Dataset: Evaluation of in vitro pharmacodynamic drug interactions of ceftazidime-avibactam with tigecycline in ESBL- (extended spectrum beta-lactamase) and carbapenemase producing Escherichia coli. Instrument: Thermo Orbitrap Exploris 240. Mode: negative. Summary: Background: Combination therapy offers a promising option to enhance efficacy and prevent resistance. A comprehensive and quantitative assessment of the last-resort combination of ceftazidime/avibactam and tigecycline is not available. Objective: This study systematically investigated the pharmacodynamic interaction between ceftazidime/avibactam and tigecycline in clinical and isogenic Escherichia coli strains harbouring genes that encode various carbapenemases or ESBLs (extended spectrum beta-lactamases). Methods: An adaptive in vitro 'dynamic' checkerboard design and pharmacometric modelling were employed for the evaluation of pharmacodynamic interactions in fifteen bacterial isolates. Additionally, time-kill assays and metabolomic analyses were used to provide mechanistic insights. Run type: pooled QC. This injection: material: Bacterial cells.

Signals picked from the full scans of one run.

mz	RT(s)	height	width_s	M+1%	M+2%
95.025	229	1.9e5	4	-	-
198.079	229	1.9e5	3	-	-
67.030	229	1.9e5	3	-	-
134.036	229	1.9e5	3	-	-
138.067	229	1.9e5	3	-	-
97.041	229	1.8e5	4	-	-
213.090	229	1.8e5	4	-	-
107.025	229	1.7e5	3	-	-
90.010	229	1.7e5	4	-	-
96.057	229	1.7e5	3	-	-
172.063	229	1.6e5	3	-	-
104.026	229	1.6e5	3	-	-
173.084	229	1.6e5	3	-	-
66.010	229	1.4e5	3	-	-
177.078	229	1.3e5	3	-	-
225.090	229	1.3e5	4	-	-
116.935	229	1.3e5	3	-	-
183.068	229	1.2e5	6	-	-
175.063	229	1.2e5	4	-	-
146.073	229	1.2e5	3	-	-
161.084	229	1.2e5	3	-	-
81.046	229	1.2e5	3	-	-
189.078	229	1.1e5	5	-	-
212.094	229	1.1e5	4	-	-
200.094	229	1.1e5	4	-	-
149.047	229	1.1e5	4	-	-
184.063	229	1.1e5	3	-	-
233.985	229	1.0e5	4	-	-
107.038	229	1.0e5	3	-	-
151.023	230	1.1e5	13	-	-
125.900	230	2.6e5	25	-	-
131.037	230	1.4e5	2	-	-
61.018	231	2.0e6	7	-	-
179.038	233	1.4e5	38	-	-
131.037	234	1.5e5	4	-	-
114.936	234	1.4e5	4	-	-
195.977	234	1.1e5	2	-	-
61.018	235	1.9e6	3	-	-
136.863	235	8.5e5	7	-	-
61.988	237	2.3e6	18	-	-
